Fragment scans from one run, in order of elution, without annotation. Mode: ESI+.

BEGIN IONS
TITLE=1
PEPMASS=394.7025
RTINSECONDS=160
286.1372 100
371.2317 99
241.1124 93
132.0728 73
86.0606 66
102.0217 54
269.1095 52
197.1070 47
243.1167 47
84.0081 46
258.1404 43
112.0550 24
227.0849 23
157.0826 21
372.2344 20
287.1397 17
130.0204 16
70.0260 16
199.0863 15
354.2039 14
242.1148 14
382.2018 13
END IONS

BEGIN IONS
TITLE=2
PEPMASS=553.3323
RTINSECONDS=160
244.1116 100
211.1238 29
147.0493 23
183.1263 22
245.1139 15
129.0728 15
155.0557 12
70.0261 12
127.0565 11
120.0501 10
166.0614 9
226.0998 9
227.0831 9
171.0522 8
169.1091 8
553.3314 8
372.2144 7
197.1069 6
143.0908 6
277.1036 6
86.0602 6
231.0932 5
END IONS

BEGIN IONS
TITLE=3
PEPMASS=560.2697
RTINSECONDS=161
245.0959 100
169.0725 40
141.0745 27
120.0500 15
246.0991 13
392.1731 9
70.0260 9
560.2691 8
217.1135 8
316.1531 8
298.1408 5
170.0755 4
190.1004 4
END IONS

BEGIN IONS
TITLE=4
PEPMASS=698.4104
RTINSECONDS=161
312.1794 100
217.0987 66
211.1239 54
183.1265 46
528.2991 45
318.1539 41
226.1002 24
294.1678 24
482.2921 23
268.1497 23
486.2517 20
313.1819 19
383.2204 16
529.3032 15
70.0261 13
155.0553 12
199.0862 11
171.0886 11
171.0527 10
129.0729 9
215.1191 9
218.1016 8
END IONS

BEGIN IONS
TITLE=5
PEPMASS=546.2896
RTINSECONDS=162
233.1101 100
261.1073 48
279.1192 18
234.1137 17
376.1777 15
136.0473 15
116.0396 12
143.0903 11
70.0261 11
262.1102 9
171.0882 7
268.1501 6
377.1807 5
155.0555 4
129.0729 4
171.0526 3
127.0569 3
END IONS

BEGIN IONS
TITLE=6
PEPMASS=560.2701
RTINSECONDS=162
245.0962 100
169.0727 39
141.0746 29
120.0500 17
246.0995 14
70.0261 10
392.1737 9
217.1137 9
316.1535 7
560.2693 7
190.1006 5
298.1411 5
170.0758 4
244.1117 4
341.1707 3
END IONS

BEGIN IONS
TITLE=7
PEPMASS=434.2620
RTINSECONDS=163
244.1117 100
147.0493 44
129.0727 25
216.1142 19
247.0940 17
70.0260 14
245.1144 14
315.1905 14
130.0208 13
428.2805 13
227.0836 13
369.2408 11
297.1783 11
169.1094 11
353.2078 9
412.2484 7
256.1497 7
84.0446 6
270.1662 6
197.1070 6
198.1031 5
183.1262 5
END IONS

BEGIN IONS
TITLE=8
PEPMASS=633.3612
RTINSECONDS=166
183.1263 100
357.2027 94
147.0493 58
211.1236 54
260.1446 31
358.2060 23
136.0470 21
249.1432 21
184.1295 13
70.0260 13
86.0603 12
130.0204 12
169.1091 11
171.0523 11
129.0727 10
277.1397 10
212.1265 9
197.1069 9
155.0552 8
399.2523 8
189.0647 7
157.1074 7
END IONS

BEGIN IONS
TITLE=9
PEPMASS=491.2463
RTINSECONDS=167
263.1228 100
183.1263 29
70.0262 26
201.1023 21
211.1239 20
264.1262 18
233.1095 13
136.0469 12
86.0605 10
169.1091 10
120.0504 10
166.0612 10
129.0727 9
197.1064 9
392.2088 8
279.1186 8
261.1075 8
229.0990 8
181.0741 7
116.0397 7
102.0216 6
217.1133 6
END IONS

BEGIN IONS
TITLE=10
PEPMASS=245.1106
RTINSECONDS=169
154.0474 100
120.0500 54
172.0880 21
153.0392 15
70.0262 12
103.0207 9
217.1137 8
245.1111 8
98.0258 6
155.0497 6
148.0490 4
137.0428 4
126.0487 4
125.0406 3
111.9946 3
END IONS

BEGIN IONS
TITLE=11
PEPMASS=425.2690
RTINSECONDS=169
211.1237 100
169.1090 96
183.1263 87
197.1067 49
70.0261 32
116.0392 25
215.1188 18
310.1993 15
155.0556 15
212.1269 15
86.0602 14
184.1296 11
170.1123 11
217.1134 10
312.1785 9
244.1477 8
120.0500 6
98.0258 6
337.2124 6
126.0248 6
198.1105 5
425.2696 5
END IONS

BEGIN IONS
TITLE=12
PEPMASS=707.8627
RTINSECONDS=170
233.1103 100
622.8077 71
623.3093 52
261.1077 47
143.0904 41
147.0492 39
623.8079 28
492.7454 26
357.2038 23
171.0520 21
171.0886 20
493.2426 18
234.1134 17
70.0262 17
189.0646 16
155.0556 15
496.3100 14
336.1451 13
279.1195 12
268.1497 12
244.1114 12
211.1234 11
END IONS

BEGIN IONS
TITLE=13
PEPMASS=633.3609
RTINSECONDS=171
211.1239 100
183.1262 94
633.3605 75
292.1155 74
293.1005 64
339.1918 57
310.1273 53
520.2737 48
452.2810 23
242.1323 21
86.0604 20
521.2767 17
247.0911 17
212.1269 15
324.2164 14
182.0579 14
70.0260 14
340.1940 13
184.1297 12
294.1031 12
311.1304 11
101.0374 10
END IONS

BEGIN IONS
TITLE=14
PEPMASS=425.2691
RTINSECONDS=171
169.1091 100
211.1239 96
183.1261 87
197.1070 50
70.0261 44
116.0393 28
120.0497 19
155.0554 18
86.0603 17
215.1192 17
310.1987 15
212.1278 13
129.0727 12
184.1301 11
170.1119 10
312.1783 9
244.1474 9
98.0261 9
217.1140 8
337.2123 8
126.0252 8
110.0385 8
END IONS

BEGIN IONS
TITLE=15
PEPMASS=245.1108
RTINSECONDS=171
154.0474 100
120.0500 59
172.0878 22
70.0259 17
153.0389 14
217.1131 8
103.0212 8
245.1102 7
155.0499 6
98.0257 6
126.0487 4
131.0196 4
111.9950 3
137.0432 3
END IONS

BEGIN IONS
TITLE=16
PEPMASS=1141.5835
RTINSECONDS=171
1141.5814 100
698.3378 38
444.2398 34
699.3409 13
585.2516 11
670.3434 11
229.1359 9
1009.5271 8
445.2438 7
633.3613 6
680.3263 5
1138.5847 5
314.1584 5
355.1522 5
1124.5526 5
557.3286 5
129.0729 4
700.3431 4
671.3433 4
1010.5358 4
586.2538 4
189.0653 4
END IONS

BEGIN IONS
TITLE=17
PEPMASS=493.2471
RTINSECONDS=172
229.1360 100
136.0472 19
235.1259 14
230.1392 10
70.0260 6
END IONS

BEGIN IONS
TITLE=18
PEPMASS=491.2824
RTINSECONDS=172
229.1360 100
136.0472 50
230.1393 17
70.0260 16
235.1258 15
137.0505 5
183.1263 4
244.1117 4
129.0728 3
236.1291 3
END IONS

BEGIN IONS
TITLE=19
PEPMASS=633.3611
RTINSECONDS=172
211.1240 100
183.1262 91
292.1153 73
633.3608 62
293.1003 62
339.1920 55
310.1269 49
520.2732 42
86.0603 22
242.1322 22
452.2811 21
247.0907 18
521.2769 16
70.0258 15
324.2161 15
212.1269 15
340.1937 13
184.1296 12
182.0583 12
294.1029 12
311.1300 11
101.0375 10
END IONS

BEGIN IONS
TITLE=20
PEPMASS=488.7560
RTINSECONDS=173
229.1361 100
136.0472 20
235.1261 15
244.1119 9
230.1394 9
70.0261 8
147.0492 4
245.1122 3
END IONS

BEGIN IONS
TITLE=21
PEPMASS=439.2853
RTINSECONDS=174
229.1360 100
326.1956 64
183.1261 21
70.0260 19
230.1392 16
327.1986 14
211.1236 13
86.0603 10
126.0251 9
98.0260 9
195.0909 4
END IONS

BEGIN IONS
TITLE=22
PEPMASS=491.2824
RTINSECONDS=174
245.1111 100
229.1360 57
136.0473 33
120.0501 19
70.0260 17
246.1144 14
129.0727 13
244.1116 12
230.1393 11
217.1138 9
235.1260 9
116.0394 8
147.0492 8
227.0836 7
154.0475 5
169.1088 5
183.1259 5
226.1360 5
84.0442 5
426.2277 4
137.0499 4
130.0204 4
END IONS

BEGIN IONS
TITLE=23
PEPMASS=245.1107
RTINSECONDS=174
154.0473 100
120.0501 86
98.0259 22
172.0877 17
70.0261 15
153.0393 14
103.0209 10
245.1104 8
217.1136 7
155.0503 5
121.0532 5
126.0484 4
137.0427 3
131.0198 3
END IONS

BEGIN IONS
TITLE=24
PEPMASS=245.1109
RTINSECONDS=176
154.0474 100
120.0501 85
98.0260 22
172.0880 18
153.0393 15
70.0262 14
103.0210 10
245.1110 8
217.1138 7
155.0507 6
121.0534 5
111.9949 4
137.0424 3
126.0488 3
131.0199 3
END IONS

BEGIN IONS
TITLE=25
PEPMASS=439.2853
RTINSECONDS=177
229.1360 100
326.1958 61
183.1262 27
70.0260 23
230.1393 15
211.1236 15
327.1990 13
86.0603 12
126.0251 10
98.0259 9
195.0908 4
184.1294 4
END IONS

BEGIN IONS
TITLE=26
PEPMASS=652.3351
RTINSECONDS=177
279.1192 100
211.1240 34
183.1261 25
136.0470 20
280.1228 18
652.3347 16
233.1101 14
374.1985 12
442.1909 11
261.1070 10
70.0260 9
212.1270 5
539.2476 4
356.1869 4
443.1946 3
375.2021 3
END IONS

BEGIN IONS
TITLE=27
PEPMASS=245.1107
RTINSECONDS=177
154.0476 100
120.0498 91
98.0260 24
70.0259 16
172.0875 14
153.0393 11
103.0206 10
245.1099 9
121.0536 6
217.1132 5
137.0439 5
155.0504 5
111.9948 4
125.0405 3
END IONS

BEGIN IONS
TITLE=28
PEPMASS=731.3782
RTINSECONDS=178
731.3776 100
171.0527 57
227.0847 55
302.1576 54
129.0727 46
189.0648 39
226.1374 37
244.1122 36
155.0551 31
116.0389 31
389.1788 28
240.1175 27
226.1003 27
197.1075 26
70.0263 26
120.0505 25
244.1480 25
115.0557 24
245.1013 24
127.0569 23
86.0610 23
729.3840 22
END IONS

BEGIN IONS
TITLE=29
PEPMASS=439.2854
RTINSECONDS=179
229.1360 100
183.1261 85
211.1238 67
326.1956 60
70.0259 26
86.0603 16
230.1389 16
327.1985 13
184.1293 12
116.0393 10
212.1264 10
98.0263 10
126.0251 9
324.2161 7
195.0903 4
120.0501 4
272.1196 4
439.2845 4
129.0727 3
136.0471 3
END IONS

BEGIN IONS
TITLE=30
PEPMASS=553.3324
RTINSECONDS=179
326.1955 100
229.1357 91
200.1182 29
327.1986 22
230.1385 13
70.0263 9
228.1147 8
155.0919 6
86.0606 5
126.0251 5
195.0910 5
183.0900 4
120.0502 4
129.0731 3
183.1259 3
136.0467 3
201.1208 3
END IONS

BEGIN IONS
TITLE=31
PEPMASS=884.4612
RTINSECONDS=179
884.4604 100
244.1127 40
189.0640 38
155.0553 36
171.0521 35
710.3554 30
516.2811 24
342.1727 23
882.4667 21
127.0574 21
351.1947 21
129.0717 21
226.1012 20
597.2676 19
86.0600 19
439.2840 18
70.0264 18
229.0832 18
120.0507 17
183.1262 17
143.0553 16
227.0831 16
END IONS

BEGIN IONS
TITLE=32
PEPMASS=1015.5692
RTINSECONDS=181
1015.5671 100
1012.5380 24
608.3775 23
640.3679 23
1013.5403 14
365.2092 9
641.3699 9
337.2121 8
609.3791 8
772.4073 7
244.1124 7
244.1473 6
189.0641 6
229.1364 6
171.0519 5
155.0559 4
923.4849 4
439.2845 4
381.2054 4
438.2306 4
551.3145 4
357.1671 4
END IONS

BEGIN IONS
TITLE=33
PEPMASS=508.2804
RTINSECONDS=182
229.1360 100
136.0471 50
244.1482 31
337.2128 26
217.1138 24
230.1395 19
183.1264 18
70.0261 17
365.2087 16
155.0553 15
249.1429 13
233.1098 12
261.1074 11
120.0500 10
252.1176 10
245.1109 10
226.1360 7
129.0728 7
147.0860 6
137.0502 6
338.2151 6
86.0605 6
END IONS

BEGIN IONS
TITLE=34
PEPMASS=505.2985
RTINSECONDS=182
229.1360 100
136.0472 70
155.0555 33
337.2121 29
183.1263 28
244.1481 28
70.0261 28
217.1137 24
230.1391 16
365.2085 14
120.0499 14
252.1176 13
249.1423 13
86.0602 10
129.0730 10
233.1099 9
147.0854 8
245.1108 8
240.1529 7
226.1363 7
261.1072 7
211.0873 6
END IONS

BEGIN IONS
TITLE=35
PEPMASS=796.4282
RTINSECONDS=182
520.2731 100
339.1920 60
310.1270 50
292.1158 45
183.1264 43
293.0998 39
521.2762 33
211.1240 32
249.1433 16
277.1400 14
340.1938 14
136.0471 11
242.1326 11
311.1306 9
374.1980 9
294.1030 8
101.0376 7
247.0912 7
522.2786 6
184.1295 6
423.2173 6
796.4276 6
END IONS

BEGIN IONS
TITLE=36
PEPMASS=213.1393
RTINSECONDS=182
140.1156 100
72.0423 29
154.0470 22
86.0608 21
98.0261 19
138.1000 18
70.0263 16
213.1384 14
114.0610 13
168.1123 13
113.0032 12
211.1239 12
100.0415 10
72.0056 9
84.0446 9
141.1187 8
114.0096 7
167.0359 6
195.0714 5
126.0621 4
155.0487 4
183.1259 4
END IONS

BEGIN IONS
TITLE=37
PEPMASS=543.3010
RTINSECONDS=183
263.1232 100
169.1089 39
70.0260 27
206.0968 26
136.0471 21
129.0728 21
226.1360 20
217.1142 17
197.1067 17
264.1261 16
120.0501 16
405.1731 15
326.1597 14
84.0444 13
341.1711 13
155.0556 12
245.1109 10
166.0613 10
181.0738 10
244.1480 10
519.2560 9
337.2120 8
END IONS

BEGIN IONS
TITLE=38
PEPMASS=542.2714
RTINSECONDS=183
263.1230 100
169.1091 34
70.0260 24
206.0968 21
264.1261 19
226.1363 18
136.0471 17
129.0727 17
197.1068 16
120.0499 14
326.1591 13
217.1137 13
405.1726 12
84.0443 12
341.1710 11
166.0615 10
244.1483 9
245.1112 9
181.0740 9
519.2559 8
155.0553 8
337.2120 7
END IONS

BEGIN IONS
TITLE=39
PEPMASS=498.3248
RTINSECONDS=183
155.0553 100
127.0567 46
268.1497 27
240.1527 21
156.0583 10
183.1259 9
339.2277 9
86.0603 6
70.0260 6
269.1527 5
231.1512 5
367.2238 4
211.1231 4
250.1378 4
185.1418 4
136.0473 4
229.1357 4
241.1554 3
128.0600 3
END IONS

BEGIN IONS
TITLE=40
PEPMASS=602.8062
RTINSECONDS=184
136.0467 100
227.0837 72
116.0393 72
217.1137 58
226.1362 50
159.0867 47
263.1233 40
245.1100 39
489.2668 38
70.0256 37
120.0499 36
244.1480 35
337.2129 35
187.0850 34
183.1261 34
365.2090 30
376.1611 30
129.0732 27
211.1245 27
169.1091 25
326.1600 22
197.1066 21
END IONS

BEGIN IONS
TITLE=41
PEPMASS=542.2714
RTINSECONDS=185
263.1231 100
169.1091 35
70.0260 27
226.1359 20
197.1071 19
129.0728 19
136.0471 19
206.0971 18
264.1264 18
120.0499 15
217.1146 15
84.0443 13
405.1726 12
326.1595 12
166.0614 10
341.1718 10
245.1113 9
519.2563 8
244.1480 8
181.0740 8
183.1266 7
208.0766 7
END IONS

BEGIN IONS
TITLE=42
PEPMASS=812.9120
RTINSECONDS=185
263.1233 100
812.9111 75
641.3876 64
330.1906 50
312.1800 40
482.2931 37
431.2450 24
642.3912 19
166.0620 15
264.1270 15
211.1236 14
326.1591 12
129.0728 12
682.3461 11
169.1098 10
183.1263 10
681.8431 10
588.3025 10
70.0264 10
244.1116 10
268.1500 10
294.1679 9
END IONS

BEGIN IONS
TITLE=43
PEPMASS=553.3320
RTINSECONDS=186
326.1955 100
229.1362 89
200.1184 23
327.1988 23
230.1390 13
70.0259 11
263.1234 11
183.1262 10
136.0476 8
86.0602 7
200.0817 7
228.1151 7
360.1817 7
195.0905 6
129.0725 6
126.0252 6
120.0499 5
155.0918 5
211.1235 5
217.1146 4
183.0895 4
141.0742 4
END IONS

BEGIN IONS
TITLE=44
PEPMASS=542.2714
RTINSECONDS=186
263.1230 100
169.1092 38
70.0260 26
197.1067 23
136.0473 19
129.0727 18
264.1262 18
226.1355 18
120.0499 16
217.1143 13
405.1732 12
326.1591 12
84.0442 12
215.1185 12
166.0608 12
132.0725 10
341.1708 10
183.1268 9
245.1111 8
86.0608 8
240.1168 8
181.0739 8
END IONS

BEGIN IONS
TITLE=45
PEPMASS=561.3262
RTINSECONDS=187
206.0969 100
229.1364 33
207.1000 16
305.1730 12
263.1230 11
70.0263 7
135.0393 7
360.1816 5
230.1388 5
136.0469 4
169.1093 4
120.0506 3
129.0730 3
END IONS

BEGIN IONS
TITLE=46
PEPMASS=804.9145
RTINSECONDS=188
263.1232 100
804.9131 73
389.1768 19
264.1262 18
166.0615 12
129.0727 11
633.3116 9
226.1366 8
240.1168 8
588.3016 7
673.8446 7
326.1598 7
714.3842 6
674.3478 6
392.1739 6
209.0712 5
84.0440 5
371.1663 5
374.1622 5
390.1809 4
70.0264 4
169.1088 4
END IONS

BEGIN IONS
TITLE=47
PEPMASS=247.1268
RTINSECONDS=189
120.0501 100
174.1036 63
113.0024 24
103.0212 16
156.0632 11
105.0367 9
121.0542 9
117.0382 7
91.0182 6
175.1075 5
72.0420 4
157.0752 4
129.0389 4
202.1004 4
85.0037 4
118.0332 4
132.0510 3
219.1284 3
119.0420 3
100.0415 3
END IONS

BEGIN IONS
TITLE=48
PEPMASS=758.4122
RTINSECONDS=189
344.1712 100
227.0837 31
588.3016 29
217.1138 22
345.1738 17
245.1104 17
199.0860 14
263.1232 12
302.1582 11
589.3044 11
268.1500 9
70.0259 9
229.0998 9
120.0496 8
491.2459 7
758.4130 7
171.0523 7
244.1119 7
326.1599 6
247.1119 5
129.0734 5
228.0868 5
END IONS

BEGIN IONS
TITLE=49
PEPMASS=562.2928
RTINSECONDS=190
263.1232 100
206.0971 45
229.1364 27
120.0501 19
264.1266 18
536.2839 17
226.1364 16
70.0261 14
326.1598 11
166.0613 11
305.1733 10
217.1138 10
373.2140 9
129.0728 9
169.1090 8
197.1069 7
209.0714 7
245.1105 7
537.2867 7
181.0740 6
389.2102 6
207.1002 5
END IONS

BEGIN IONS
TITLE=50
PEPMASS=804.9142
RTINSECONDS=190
263.1232 100
804.9142 56
264.1264 18
389.1775 17
129.0727 13
166.0614 13
226.1368 10
240.1171 9
633.3102 8
326.1595 8
592.2978 7
588.3027 6
169.1092 6
70.0260 6
392.1742 6
673.8466 6
84.0444 5
245.1078 5
674.3438 5
209.0714 5
374.1603 5
714.3834 5
END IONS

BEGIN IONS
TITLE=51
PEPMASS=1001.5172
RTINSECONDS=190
1001.5155 100
594.3239 38
365.2090 21
337.2125 16
772.4063 15
595.3276 13
230.0949 11
741.3967 7
773.4074 6
744.4111 6
984.4915 4
261.1069 4
366.2120 4
577.2972 3
183.1269 3
233.1105 3
263.1238 3
505.2429 3
512.2856 3
252.1178 3
742.3974 3
338.2151 3
END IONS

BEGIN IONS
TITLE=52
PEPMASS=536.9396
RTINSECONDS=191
263.1229 100
229.1360 42
211.1238 41
215.1188 37
169.1089 30
129.0730 26
70.0261 24
226.1362 24
183.1261 20
264.1262 19
136.0471 17
389.1780 17
84.0444 16
197.1066 15
120.0502 15
217.1134 14
240.1164 12
326.1595 12
245.1114 11
166.0614 10
310.1992 7
371.1667 7
END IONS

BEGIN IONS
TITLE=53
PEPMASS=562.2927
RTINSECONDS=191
263.1229 100
264.1264 19
226.1360 17
70.0261 17
169.1093 16
120.0503 15
326.1597 12
166.0613 10
197.1068 10
217.1138 10
536.2845 9
136.0470 9
129.0728 9
84.0445 8
199.1222 8
245.1108 7
154.0963 7
181.0741 7
229.1364 6
209.0722 6
206.0966 6
373.2140 5
END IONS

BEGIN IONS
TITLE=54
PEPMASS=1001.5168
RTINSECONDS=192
1001.5151 100
594.3240 42
365.2094 27
337.2132 21
772.4047 16
230.0951 16
595.3255 13
263.1227 10
773.4078 9
741.3961 8
341.1718 8
744.4109 7
544.2755 7
366.2126 6
244.1123 6
189.0646 6
120.0500 5
261.1086 5
155.0554 5
577.2976 5
171.0529 4
233.1109 4
END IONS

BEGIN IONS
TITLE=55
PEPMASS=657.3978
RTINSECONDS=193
360.1822 100
263.1234 48
361.1852 25
199.1228 14
264.1268 8
171.1249 8
197.1067 5
459.2547 4
169.1096 3
195.0911 3
END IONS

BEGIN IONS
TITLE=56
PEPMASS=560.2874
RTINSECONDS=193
263.1229 100
169.1092 24
70.0260 21
264.1266 19
120.0499 18
226.1367 18
84.0442 14
197.1063 14
129.0730 13
217.1134 12
326.1591 11
166.0612 11
136.0471 11
199.1228 11
245.1114 10
181.0741 10
209.0714 8
154.0967 7
341.1697 6
244.1129 6
328.1737 6
459.2216 6
END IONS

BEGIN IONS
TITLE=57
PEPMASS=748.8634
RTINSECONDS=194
263.1234 100
196.0385 20
277.0713 19
264.1264 19
217.1132 17
226.1364 16
244.1113 14
70.0258 11
120.0497 11
341.1718 10
746.4455 10
166.0612 10
245.1113 9
714.3812 9
259.0578 9
183.1260 9
229.1366 8
213.0673 8
211.1237 7
136.0466 7
86.0601 7
326.1614 6
END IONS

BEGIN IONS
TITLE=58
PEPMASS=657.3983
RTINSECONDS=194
360.1819 100
263.1232 55
361.1854 25
199.1227 15
171.1249 10
264.1265 9
197.1068 5
169.1089 4
459.2546 4
70.0261 4
195.0914 3
126.0249 3
END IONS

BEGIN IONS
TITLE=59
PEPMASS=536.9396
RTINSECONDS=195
263.1232 100
169.1092 31
129.0726 29
70.0260 28
226.1363 24
136.0472 21
197.1070 20
84.0444 18
120.0501 17
264.1266 17
217.1138 17
211.1239 16
229.1358 16
389.1779 15
166.0611 13
240.1166 12
245.1118 12
215.1185 12
326.1589 12
183.1268 10
310.2001 9
181.0740 8
END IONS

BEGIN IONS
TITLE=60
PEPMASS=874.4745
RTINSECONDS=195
874.4732 100
351.1925 62
478.2612 45
379.1893 43
450.2654 20
266.0981 15
479.2642 12
352.1956 10
263.1234 8
591.3497 8
380.1923 7
644.3851 7
183.1266 7
289.1473 5
341.1721 5
417.2520 5
451.2674 5
521.7715 5
865.4584 4
578.7961 4
522.2735 4
635.3359 4
END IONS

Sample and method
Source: Staphylococcus sp.
Mass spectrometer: impact HD
Study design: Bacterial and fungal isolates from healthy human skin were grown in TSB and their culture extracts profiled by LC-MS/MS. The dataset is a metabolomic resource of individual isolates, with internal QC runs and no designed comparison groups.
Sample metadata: setting: human skin isolate; extract: SPE HLB, 100% MeOH elution; medium: TSB; material: culture extract of skin isolate
Project: Human Skin Microbiome Isolates
Repository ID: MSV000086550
